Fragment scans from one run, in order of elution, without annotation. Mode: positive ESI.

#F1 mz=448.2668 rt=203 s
m/e,Intensity
87.039,0.042
89.058,0.042
133.085,0.062
147.102,0.041
149.023,0.034
251.131,0.036
253.189,0.036
309.145,0.038
310.134,0.042
354.901,0.039
373.166,0.043
425.155,0.042
443.133,0.041
448.264,1.000

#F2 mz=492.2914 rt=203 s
m/e,Intensity
133.092,0.087
137.051,0.068
140.947,0.061
151.086,0.065
177.115,0.104
209.135,0.067
283.204,0.086
363.177,0.123
426.124,0.109
443.140,0.180
444.155,0.098
461.768,0.062
489.274,0.132
492.291,1.000

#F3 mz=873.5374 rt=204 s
m/e,Intensity
488.012,0.055
496.772,0.069
508.228,0.055
643.995,0.055
655.343,0.062
660.058,0.078
709.594,0.059
724.448,0.054
831.600,0.072
832.093,0.090
854.844,0.080
869.608,0.064
871.526,0.139
873.539,1.000

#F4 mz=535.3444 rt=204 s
m/e,Intensity
195.960,0.078
294.046,0.060
325.041,0.075
327.123,0.064
359.254,0.667
360.263,0.239
361.235,0.080
413.683,0.064
427.142,0.092
445.162,0.115
446.159,0.206
450.312,0.063
486.180,0.228
535.345,1.000

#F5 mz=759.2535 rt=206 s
m/e,Intensity
235.064,0.148
253.074,0.206
271.088,0.130
315.072,0.085
431.177,0.088
475.166,0.174
476.166,0.097
519.155,0.810
520.164,0.216
537.168,0.249
538.165,0.106
755.473,1.000
756.479,0.828
757.481,0.354

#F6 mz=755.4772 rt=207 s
m/e,Intensity
284.869,0.008
406.850,0.008
445.251,0.009
446.159,0.009
490.006,0.008
519.168,0.014
541.485,0.008
571.267,0.010
629.609,0.008
662.238,0.008
663.018,0.010
751.543,0.016
753.438,0.013
755.476,1.000

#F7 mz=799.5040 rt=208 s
m/e,Intensity
142.936,0.011
177.115,0.013
221.129,0.009
291.964,0.008
313.225,0.018
392.144,0.009
411.493,0.011
433.153,0.009
557.619,0.009
705.412,0.011
738.955,0.010
791.267,0.010
795.548,0.019
799.502,1.000

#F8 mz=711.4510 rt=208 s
m/e,Intensity
166.129,0.012
202.058,0.010
282.072,0.010
417.017,0.011
483.193,0.014
543.261,0.010
576.056,0.010
618.144,0.011
672.946,0.011
690.245,0.019
704.254,0.011
709.431,0.028
709.491,0.013
711.451,1.000

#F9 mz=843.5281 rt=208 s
m/e,Intensity
153.062,0.017
394.006,0.025
462.251,0.024
472.298,0.019
567.056,0.019
582.571,0.019
633.111,0.022
710.775,0.018
785.137,0.019
798.360,0.022
802.027,0.022
819.242,0.023
840.579,0.024
843.529,1.000

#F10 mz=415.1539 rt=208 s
m/e,Intensity
123.116,0.054
142.939,1.000
144.936,0.073
159.111,0.054
160.954,0.083
173.130,0.076
175.152,0.054
177.156,0.048
198.083,0.061
256.219,0.051
278.170,0.053
285.165,0.073
413.217,0.070
415.150,0.281

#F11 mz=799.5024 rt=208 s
m/e,Intensity
158.020,0.011
295.197,0.013
431.230,0.011
445.156,0.013
535.072,0.012
640.304,0.010
699.231,0.012
756.826,0.013
785.337,0.012
792.430,0.013
796.560,0.012
797.323,0.017
797.501,0.038
799.505,1.000

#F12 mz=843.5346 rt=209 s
m/e,Intensity
263.710,0.018
284.110,0.016
295.209,0.018
329.169,0.014
339.259,0.017
357.340,0.020
433.010,0.014
445.959,0.013
458.237,0.015
820.312,0.018
835.888,0.020
839.568,0.018
841.525,0.015
843.529,1.000

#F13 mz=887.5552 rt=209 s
m/e,Intensity
174.135,0.025
278.247,0.034
400.236,0.023
442.983,0.023
582.498,0.024
594.709,0.025
686.303,0.025
726.758,0.022
738.150,0.023
744.101,0.024
858.821,0.032
883.316,0.025
884.583,0.031
887.555,1.000

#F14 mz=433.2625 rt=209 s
m/e,Intensity
87.060,0.046
89.057,0.092
133.089,0.074
136.120,0.044
147.100,0.061
175.116,0.052
177.114,0.046
191.135,0.065
255.208,0.073
295.204,0.072
313.218,0.071
339.266,0.054
414.304,0.150
433.262,1.000

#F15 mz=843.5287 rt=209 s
m/e,Intensity
83.020,0.021
142.937,0.020
203.108,0.021
232.128,0.023
318.949,0.021
386.081,0.020
547.081,0.024
727.736,0.022
734.462,0.026
819.312,0.033
820.331,0.030
840.680,0.022
841.499,0.025
843.528,1.000

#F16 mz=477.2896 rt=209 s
m/e,Intensity
87.044,0.024
89.057,0.023
133.087,0.051
147.097,0.047
151.083,0.027
195.066,0.027
285.192,0.035
343.132,0.030
452.270,0.026
459.057,0.026
474.779,0.037
475.321,0.035
475.751,0.025
477.288,1.000

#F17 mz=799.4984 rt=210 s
m/e,Intensity
180.094,0.028
204.087,0.033
235.058,0.026
415.086,0.028
429.227,0.030
459.049,0.031
468.898,0.024
480.875,0.045
547.108,0.026
614.469,0.037
621.206,0.027
679.518,0.027
797.472,0.196
799.500,1.000

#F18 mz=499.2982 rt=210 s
m/e,Intensity
89.039,0.027
89.057,0.050
133.080,0.064
142.939,0.033
147.105,0.032
149.118,0.025
164.922,0.096
202.125,0.044
225.032,0.028
407.240,0.027
455.772,0.043
479.281,0.027
496.285,0.027
499.299,1.000

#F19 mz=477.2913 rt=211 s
m/e,Intensity
89.058,0.124
148.104,0.041
158.093,0.052
177.110,0.071
182.121,0.048
363.198,0.042
371.224,0.035
401.332,0.043
464.277,0.039
469.991,0.041
471.411,0.038
474.272,0.052
475.023,0.039
477.286,1.000

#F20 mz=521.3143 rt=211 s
m/e,Intensity
89.058,0.091
133.083,0.095
177.116,0.055
179.096,0.055
240.931,0.065
345.236,0.068
347.257,0.359
348.265,0.167
377.732,0.059
392.239,0.056
454.285,0.056
509.289,0.063
519.323,0.085
521.312,1.000

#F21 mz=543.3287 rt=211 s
m/e,Intensity
89.059,0.112
133.086,0.133
177.116,0.069
191.132,0.076
193.000,0.069
205.149,0.067
223.079,0.057
277.033,0.070
364.180,0.072
371.148,0.070
425.036,0.055
453.240,0.064
512.011,0.060
543.329,1.000

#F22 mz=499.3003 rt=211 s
m/e,Intensity
89.058,0.212
142.937,0.171
143.107,0.084
147.109,0.084
162.120,0.105
166.090,0.107
244.157,0.089
262.105,0.084
322.174,0.092
411.021,0.117
415.151,0.194
457.157,0.084
496.280,0.110
499.298,1.000

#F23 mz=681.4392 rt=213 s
m/e,Intensity
80.946,0.059
147.067,0.062
183.112,0.059
299.138,0.178
300.148,0.103
370.139,0.056
377.926,0.063
392.174,0.072
394.095,0.068
395.162,0.057
429.173,0.191
524.990,0.057
679.390,0.108
681.439,1.000

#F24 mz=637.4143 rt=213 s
m/e,Intensity
169.122,0.065
283.233,0.060
291.110,0.051
300.140,0.050
351.142,0.047
399.229,0.048
459.309,0.050
459.876,0.067
489.956,0.054
539.246,0.050
593.977,0.072
635.347,0.084
635.879,0.058
637.413,1.000

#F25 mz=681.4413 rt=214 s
m/e,Intensity
195.046,0.026
299.147,0.060
301.159,0.024
377.113,0.024
393.065,0.027
415.156,0.023
429.167,0.103
463.255,0.024
546.966,0.024
562.239,0.022
612.411,0.028
621.380,0.025
623.388,0.025
681.439,1.000

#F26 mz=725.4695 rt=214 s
m/e,Intensity
299.137,0.014
418.119,0.015
458.964,0.014
463.254,0.020
532.184,0.013
539.246,0.013
605.010,0.019
622.042,0.015
644.002,0.017
692.556,0.015
700.751,0.013
722.446,0.013
723.418,0.030
725.465,1.000

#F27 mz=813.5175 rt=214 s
m/e,Intensity
162.920,0.020
243.019,0.018
396.901,0.024
433.325,0.022
458.318,0.026
641.362,0.018
673.113,0.028
673.737,0.021
691.848,0.021
723.059,0.024
751.229,0.018
793.281,0.031
811.476,0.039
813.519,1.000

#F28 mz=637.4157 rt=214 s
m/e,Intensity
170.059,0.026
187.071,0.035
231.100,0.027
314.902,0.035
332.778,0.035
363.137,0.029
458.284,0.026
458.869,0.026
511.085,0.026
549.717,0.034
565.308,0.028
601.134,0.043
635.323,0.056
637.413,1.000

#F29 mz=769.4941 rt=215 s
m/e,Intensity
153.962,0.010
288.932,0.010
299.163,0.010
300.149,0.013
316.929,0.010
365.922,0.011
383.077,0.012
528.097,0.014
552.897,0.009
605.315,0.012
693.090,0.009
739.766,0.010
767.437,0.017
769.492,1.000

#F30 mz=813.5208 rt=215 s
m/e,Intensity
155.084,0.011
215.102,0.014
228.905,0.011
231.116,0.015
269.185,0.011
294.214,0.012
350.152,0.012
513.261,0.012
573.228,0.012
610.167,0.015
672.549,0.016
804.971,0.012
811.467,0.018
813.518,1.000

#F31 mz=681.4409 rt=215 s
m/e,Intensity
170.995,0.019
299.139,0.024
300.145,0.021
301.055,0.016
331.018,0.016
345.983,0.027
428.155,0.017
429.165,0.024
459.928,0.015
616.940,0.018
622.079,0.023
679.877,0.016
679.921,0.020
681.439,1.000

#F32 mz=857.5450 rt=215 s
m/e,Intensity
135.001,0.018
177.113,0.024
231.097,0.018
273.267,0.016
405.144,0.016
463.257,0.017
475.472,0.023
480.171,0.018
488.992,0.025
502.150,0.017
559.177,0.018
664.859,0.023
793.956,0.017
857.538,1.000

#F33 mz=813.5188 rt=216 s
m/e,Intensity
103.077,0.010
191.072,0.012
197.083,0.014
246.111,0.010
260.201,0.010
282.214,0.010
289.139,0.011
739.372,0.015
786.626,0.012
804.561,0.019
807.198,0.019
808.344,0.021
811.488,0.022
813.518,1.000

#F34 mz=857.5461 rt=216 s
m/e,Intensity
89.059,0.019
160.922,0.013
410.277,0.013
557.228,0.013
565.284,0.014
602.012,0.015
605.052,0.020
784.151,0.015
831.918,0.032
853.348,0.017
853.626,0.020
855.439,0.019
855.513,0.017
857.543,1.000

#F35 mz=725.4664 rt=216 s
m/e,Intensity
134.086,0.013
185.013,0.014
186.122,0.014
299.145,0.010
335.218,0.011
370.209,0.010
451.269,0.010
528.827,0.011
546.217,0.015
574.980,0.013
619.987,0.013
648.148,0.010
723.406,0.015
725.466,1.000

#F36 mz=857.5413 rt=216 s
m/e,Intensity
84.044,0.023
133.087,0.019
211.965,0.019
249.150,0.014
325.125,0.024
347.098,0.019
448.945,0.014
456.095,0.019
614.796,0.015
663.988,0.016
685.120,0.016
713.395,0.015
801.439,0.016
857.541,1.000

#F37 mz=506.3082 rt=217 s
m/e,Intensity
89.059,0.104
147.103,0.060
215.108,0.160
225.128,0.054
243.139,0.044
267.177,0.167
268.178,0.060
285.184,1.000
286.191,0.194
303.200,0.050
331.191,0.677
332.195,0.133
461.220,0.184
506.308,0.863

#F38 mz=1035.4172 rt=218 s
m/e,Intensity
307.171,0.030
308.167,0.016
353.175,0.045
354.186,0.032
529.206,1.000
529.268,0.017
530.206,0.297
531.207,0.059
779.799,0.028
885.721,0.016
896.493,0.032
992.759,0.023
1024.615,0.022
1033.650,0.112

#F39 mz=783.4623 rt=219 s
m/e,Intensity
88.046,0.053
102.062,0.051
178.888,0.051
238.150,0.053
380.237,0.057
447.981,0.063
478.255,0.060
582.291,0.053
636.101,0.063
654.172,0.060
768.083,0.063
781.426,0.054
781.476,0.081
783.472,1.000

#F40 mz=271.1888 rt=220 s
m/e,Intensity
83.018,0.115
110.119,0.067
110.867,0.043
175.146,0.072
195.131,0.080
201.050,0.067
203.189,0.056
237.148,0.096
253.143,0.086
253.174,0.059
255.169,0.094
271.193,1.000

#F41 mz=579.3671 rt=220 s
m/e,Intensity
103.038,0.092
220.148,0.079
238.142,0.077
325.178,0.094
362.943,0.079
437.684,0.082
442.964,0.086
454.032,0.082
465.319,0.088
502.858,0.077
540.142,0.094
550.229,0.090
576.380,0.082
579.374,1.000

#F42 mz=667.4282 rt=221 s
m/e,Intensity
202.884,0.099
216.938,0.087
233.089,0.079
352.902,0.092
415.034,0.094
440.450,0.094
488.296,0.102
503.933,0.079
514.955,0.082
524.811,0.079
541.083,0.087
665.366,0.114
665.410,0.163
667.431,1.000

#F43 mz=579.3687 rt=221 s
m/e,Intensity
131.069,0.070
133.083,0.078
249.167,0.150
296.252,0.078
319.211,0.062
373.001,0.066
373.203,0.080
373.282,0.066
439.338,0.066
462.278,0.068
499.821,0.066
523.805,0.078
577.274,0.064
579.373,1.000

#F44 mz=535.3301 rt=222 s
m/e,Intensity
89.057,0.117
103.073,0.063
133.082,0.040
176.126,0.032
184.078,0.040
233.169,0.032
254.140,0.034
356.347,0.039
360.985,0.038
381.086,0.036
488.735,0.035
533.338,0.047
533.707,0.033
535.328,1.000

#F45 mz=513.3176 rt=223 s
m/e,Intensity
87.077,0.019
89.058,0.073
103.074,0.033
116.082,0.016
133.083,0.041
147.101,0.042
177.112,0.018
227.161,0.016
235.151,0.016
297.167,0.016
311.218,0.015
510.304,0.017
510.800,0.032
513.315,1.000

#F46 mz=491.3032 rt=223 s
m/e,Intensity
89.059,0.045
103.075,0.029
133.084,0.045
136.918,0.025
147.102,0.052
161.117,0.022
177.111,0.040
213.107,0.030
455.412,0.028
472.269,0.021
488.256,0.022
488.291,0.042
488.804,0.023
491.301,1.000

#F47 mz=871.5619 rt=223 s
m/e,Intensity
175.029,0.015
333.188,0.017
354.887,0.015
386.229,0.016
388.044,0.022
402.794,0.021
429.994,0.016
494.726,0.016
583.239,0.016
616.902,0.022
720.546,0.024
750.977,0.016
869.511,0.017
871.561,1.000

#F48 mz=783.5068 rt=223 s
m/e,Intensity
234.057,0.018
319.192,0.016
342.008,0.022
422.269,0.019
494.288,0.021
561.722,0.023
625.342,0.018
693.195,0.016
767.381,0.017
779.558,0.018
780.908,0.019
781.435,0.033
781.496,0.025
783.505,1.000

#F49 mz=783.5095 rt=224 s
m/e,Intensity
120.075,0.018
225.183,0.026
260.132,0.020
271.141,0.018
469.783,0.024
489.268,0.018
494.290,0.017
622.953,0.016
679.703,0.021
737.450,0.016
780.728,0.025
780.885,0.022
781.481,0.018
783.507,1.000

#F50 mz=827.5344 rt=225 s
m/e,Intensity
102.057,0.024
246.976,0.020
280.200,0.019
344.264,0.018
436.818,0.016
459.044,0.016
478.145,0.015
573.046,0.016
585.796,0.018
710.846,0.016
818.803,0.018
824.605,0.016
825.534,0.035
827.533,1.000

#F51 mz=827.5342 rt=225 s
m/e,Intensity
147.098,0.029
185.007,0.027
203.125,0.026
245.982,0.023
259.130,0.023
326.263,0.021
328.220,0.022
494.289,0.024
706.973,0.026
754.163,0.022
788.452,0.021
810.367,0.021
825.511,0.051
827.533,1.000

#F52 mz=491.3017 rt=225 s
m/e,Intensity
87.074,0.044
89.058,0.182
133.085,0.153
147.102,0.063
167.092,0.052
176.125,0.056
191.126,0.046
205.137,0.047
217.049,0.047
429.027,0.044
438.904,0.047
488.285,0.117
489.308,0.091
491.303,1.000

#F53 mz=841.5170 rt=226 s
m/e,Intensity
115.038,0.096
245.116,0.098
280.075,0.073
428.496,0.067
451.386,0.082
608.660,0.063
681.011,0.065
724.576,0.071
738.356,0.073
791.677,0.076
793.641,0.086
839.434,0.071
839.511,0.104
841.518,1.000

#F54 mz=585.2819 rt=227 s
m/e,Intensity
191.130,0.157
269.126,0.111
286.129,0.103
297.123,0.351
298.125,0.119
299.144,0.322
300.143,0.098
332.898,0.103
397.180,0.100
464.462,0.100
546.986,0.136
568.240,0.144
582.321,0.144
583.260,1.000

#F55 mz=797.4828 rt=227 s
m/e,Intensity
83.020,0.083
136.077,0.101
285.214,0.093
335.140,0.077
351.021,0.079
355.182,0.085
512.310,0.073
589.008,0.071
619.387,0.077
740.468,0.073
789.557,0.139
793.458,0.079
795.467,0.113
797.489,1.000

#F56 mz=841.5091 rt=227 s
m/e,Intensity
160.061,0.086
230.903,0.083
337.135,0.089
437.107,0.083
503.259,0.089
531.219,0.145
567.062,0.102
600.247,0.083
629.099,0.102
722.988,0.086
744.045,0.113
838.551,0.102
839.481,0.115
841.517,1.000

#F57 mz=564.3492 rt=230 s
m/e,Intensity
89.058,0.060
133.085,0.100
136.080,0.020
147.101,0.085
158.091,0.032
161.120,0.030
191.136,0.024
192.133,0.025
205.144,0.028
216.135,0.021
329.212,0.021
431.262,0.029
561.360,0.030
564.346,1.000

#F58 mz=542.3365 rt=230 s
m/e,Intensity
89.059,0.078
103.073,0.067
117.093,0.022
133.088,0.056
147.102,0.064
150.074,0.022
172.111,0.023
177.109,0.034
191.130,0.045
271.192,0.043
325.147,0.026
468.190,0.028
539.328,0.024
542.337,1.000

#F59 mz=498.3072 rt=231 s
m/e,Intensity
89.058,0.089
99.079,0.025
103.073,0.043
109.086,0.022
131.089,0.021
133.086,0.056
147.103,0.046
177.117,0.039
180.110,0.021
227.131,0.020
249.171,0.020
495.301,0.036
495.804,0.029
498.310,1.000

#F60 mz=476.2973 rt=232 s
m/e,Intensity
103.078,0.026
133.081,0.028
134.090,0.059
140.095,0.024
147.099,0.089
191.133,0.025
217.148,0.030
245.950,0.027
304.248,0.025
352.988,0.024
461.285,0.027
473.290,0.057
473.784,0.042
476.297,1.000

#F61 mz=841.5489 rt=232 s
m/e,Intensity
145.125,0.029
148.103,0.034
322.991,0.028
328.175,0.029
370.180,0.026
518.084,0.028
559.239,0.025
716.815,0.027
724.952,0.035
740.734,0.031
741.536,0.031
775.039,0.033
837.698,0.028
841.551,1.000

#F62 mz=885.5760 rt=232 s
m/e,Intensity
210.969,0.019
245.176,0.021
381.260,0.020
553.182,0.021
564.544,0.021
592.950,0.026
740.797,0.020
763.232,0.018
863.545,0.041
865.714,0.019
878.644,0.029
883.520,0.024
883.797,0.019
885.575,1.000

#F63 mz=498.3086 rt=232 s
m/e,Intensity
89.058,0.056
103.074,0.040
129.087,0.031
147.102,0.051
161.117,0.054
176.121,0.037
191.126,0.034
202.118,0.027
209.131,0.030
220.146,0.028
427.159,0.029
487.820,0.030
495.299,0.044
498.309,1.000

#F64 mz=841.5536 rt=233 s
m/e,Intensity
139.030,0.022
173.125,0.027
305.186,0.022
348.877,0.021
535.835,0.021
548.846,0.021
642.647,0.023
645.348,0.034
649.128,0.023
676.994,0.022
820.003,0.022
827.622,0.023
838.960,0.051
841.548,1.000

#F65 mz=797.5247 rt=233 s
m/e,Intensity
87.100,0.031
161.017,0.029
215.146,0.047
231.185,0.032
442.990,0.040
533.222,0.029
568.958,0.031
574.915,0.032
587.176,0.030
591.086,0.031
597.938,0.039
627.978,0.034
795.462,0.036
797.526,1.000

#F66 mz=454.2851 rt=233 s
m/e,Intensity
81.030,0.063
89.056,0.112
133.084,0.053
147.107,0.060
161.120,0.114
273.027,0.058
307.212,0.053
315.161,0.060
351.157,0.053
352.324,0.053
359.241,0.070
416.042,0.055
436.755,0.076
454.281,1.000

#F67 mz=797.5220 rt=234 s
m/e,Intensity
132.985,0.025
158.099,0.029
164.091,0.037
386.748,0.041
391.999,0.026
625.150,0.052
688.934,0.032
708.650,0.025
736.021,0.025
752.978,0.026
773.051,0.029
795.482,0.056
795.540,0.033
797.519,1.000

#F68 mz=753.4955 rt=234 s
m/e,Intensity
87.079,0.049
334.208,0.039
364.120,0.040
370.868,0.046
532.269,0.059
615.363,0.053
624.681,0.067
641.082,0.045
649.196,0.072
654.052,0.042
693.356,0.046
716.123,0.046
750.177,0.050
753.496,1.000

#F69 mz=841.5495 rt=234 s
m/e,Intensity
155.084,0.049
277.145,0.031
415.951,0.037
451.007,0.046
487.092,0.033
540.268,0.040
586.341,0.038
602.327,0.042
778.426,0.036
803.017,0.048
839.438,0.033
839.475,0.048
839.523,0.038
841.549,1.000

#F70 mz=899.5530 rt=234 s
m/e,Intensity
187.061,0.104
381.235,0.111
389.211,0.104
434.264,0.107
504.742,0.104
521.339,0.137
583.279,0.137
585.273,0.104
633.797,0.153
704.812,0.114
791.726,0.104
810.806,0.130
885.478,0.104
899.552,1.000

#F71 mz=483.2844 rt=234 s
m/e,Intensity
89.059,0.155
103.073,0.107
133.067,0.096
147.099,0.096
187.119,0.107
202.126,0.089
269.079,0.094
342.707,0.107
392.197,0.107
434.306,0.096
443.035,0.089
461.264,0.142
462.271,0.189
483.291,1.000

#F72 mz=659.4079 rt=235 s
m/e,Intensity
82.946,0.071
87.061,0.094
216.139,0.104
259.083,0.069
277.194,0.077
287.124,0.065
288.268,0.069
337.214,0.065
370.169,0.085
389.008,0.065
549.498,0.236
583.413,0.067
649.039,0.069
659.405,1.000

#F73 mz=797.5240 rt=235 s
m/e,Intensity
194.937,0.053
201.125,0.068
263.069,0.070
303.229,0.066
384.839,0.066
437.170,0.062
627.008,0.074
697.321,0.057
724.217,0.092
727.354,0.057
760.417,0.153
761.230,0.125
795.179,0.062
797.518,1.000

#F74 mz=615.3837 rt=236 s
m/e,Intensity
117.089,0.073
118.078,0.048
147.102,0.143
161.116,0.121
176.123,0.055
189.114,0.054
191.131,0.048
202.121,0.061
231.138,0.052
260.166,0.047
286.141,0.056
345.157,0.048
557.044,0.059
615.382,1.000

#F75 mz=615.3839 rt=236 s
m/e,Intensity
89.057,0.128
103.072,0.031
134.089,0.034
178.112,0.032
198.133,0.032
205.146,0.048
231.142,0.034
242.170,0.035
245.907,0.032
325.154,0.036
594.343,0.041
612.370,0.062
613.385,0.031
615.383,1.000

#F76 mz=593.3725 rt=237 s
m/e,Intensity
89.058,0.066
103.076,0.029
147.091,0.017
165.106,0.025
177.114,0.038
177.153,0.017
213.102,0.022
301.168,0.018
308.127,0.075
535.832,0.020
551.058,0.023
590.890,0.034
591.415,0.028
593.370,1.000

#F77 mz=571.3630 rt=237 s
m/e,Intensity
89.058,0.063
101.059,0.028
103.076,0.022
133.081,0.033
176.122,0.020
187.116,0.019
191.131,0.024
213.146,0.019
294.202,0.019
319.049,0.021
440.118,0.024
568.349,0.028
568.864,0.029
571.354,1.000

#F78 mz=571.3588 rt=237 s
m/e,Intensity
89.059,0.087
101.058,0.034
103.074,0.045
117.091,0.029
133.087,0.058
147.101,0.065
172.087,0.018
176.124,0.028
177.111,0.023
216.136,0.026
308.124,0.019
568.334,0.020
569.321,0.021
571.357,1.000

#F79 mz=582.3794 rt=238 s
m/e,Intensity
133.085,0.216
147.098,0.308
158.094,0.397
180.104,0.344
249.175,0.282
285.123,0.672
297.125,0.554
495.239,0.184
510.232,0.207
522.076,0.184
566.235,1.000
567.240,0.417
567.318,0.190
579.347,0.380

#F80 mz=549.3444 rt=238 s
m/e,Intensity
89.058,0.073
103.073,0.039
117.090,0.030
133.085,0.040
147.068,0.021
147.101,0.055
187.111,0.024
191.124,0.020
205.150,0.045
249.167,0.019
257.089,0.021
546.332,0.019
546.852,0.018
549.342,1.000

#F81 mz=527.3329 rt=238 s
m/e,Intensity
89.058,0.134
103.075,0.098
118.094,0.028
147.101,0.064
154.111,0.027
169.111,0.028
191.131,0.046
199.089,0.042
253.155,0.036
391.087,0.030
423.066,0.028
524.306,0.029
525.652,0.029
527.329,1.000

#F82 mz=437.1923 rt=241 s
m/e,Intensity
133.090,0.027
161.123,0.037
180.108,0.025
190.138,0.024
197.019,0.021
230.938,0.023
300.970,0.025
329.168,0.023
348.827,0.025
350.901,0.019
404.756,0.020
409.960,0.025
414.765,0.025
437.198,1.000

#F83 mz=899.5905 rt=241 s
m/e,Intensity
331.210,0.046
334.180,0.040
391.099,0.056
418.998,0.042
433.252,0.046
644.396,0.039
690.917,0.042
717.510,0.039
838.959,0.041
839.321,0.047
857.208,0.079
863.245,0.046
897.510,0.049
899.593,1.000

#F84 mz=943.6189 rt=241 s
m/e,Intensity
266.033,0.057
289.164,0.052
388.939,0.073
437.189,0.080
465.042,0.061
585.263,0.062
588.038,0.066
631.336,0.057
666.428,0.062
703.125,0.061
731.191,0.059
849.426,0.073
863.037,0.059
943.614,1.000

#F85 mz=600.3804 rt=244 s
m/e,Intensity
89.057,0.055
91.069,0.023
103.072,0.025
133.089,0.029
147.102,0.050
179.114,0.027
198.135,0.033
246.151,0.037
252.149,0.049
413.288,0.041
422.759,0.027
544.239,0.037
592.366,0.041
600.379,1.000

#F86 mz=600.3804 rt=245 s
m/e,Intensity
89.057,0.028
133.084,0.046
147.103,0.047
179.120,0.035
183.134,0.032
201.129,0.036
205.141,0.028
227.155,0.024
242.166,0.038
282.159,0.026
437.241,0.028
503.286,0.025
597.420,0.031
600.375,1.000

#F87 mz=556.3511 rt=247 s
m/e,Intensity
89.057,0.061
103.073,0.089
133.086,0.061
134.088,0.029
147.100,0.054
161.120,0.038
172.106,0.033
173.098,0.045
198.136,0.025
260.158,0.030
527.629,0.025
553.328,0.042
554.804,0.027
556.352,1.000

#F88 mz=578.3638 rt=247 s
m/e,Intensity
87.079,0.056
103.075,0.040
133.085,0.072
159.113,0.031
165.103,0.030
209.132,0.029
223.939,0.034
333.681,0.031
450.964,0.034
458.183,0.031
572.608,0.033
575.384,0.035
576.378,0.061
578.358,1.000

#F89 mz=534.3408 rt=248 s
m/e,Intensity
85.064,0.028
89.057,0.063
103.072,0.041
116.080,0.027
165.104,0.035
191.114,0.032
193.129,0.030
203.083,0.027
210.198,0.027
310.029,0.035
353.739,0.029
363.169,0.030
531.844,0.036
534.338,1.000

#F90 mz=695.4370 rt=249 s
m/e,Intensity
101.058,0.122
158.093,0.087
176.134,0.052
205.144,0.056
220.149,0.051
308.914,0.051
362.270,0.058
437.188,0.067
513.821,0.053
647.394,0.087
651.392,0.052
665.901,0.056
693.422,0.079
695.433,1.000

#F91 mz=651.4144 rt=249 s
m/e,Intensity
103.075,0.068
116.086,0.028
143.107,0.041
147.106,0.033
205.143,0.032
223.148,0.050
249.171,0.035
283.117,0.030
544.604,0.033
553.214,0.032
607.248,0.028
648.400,0.082
649.434,0.028
651.408,1.000

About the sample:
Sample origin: Homo sapiens
Acquired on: maXis
Data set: DrugMetabolism
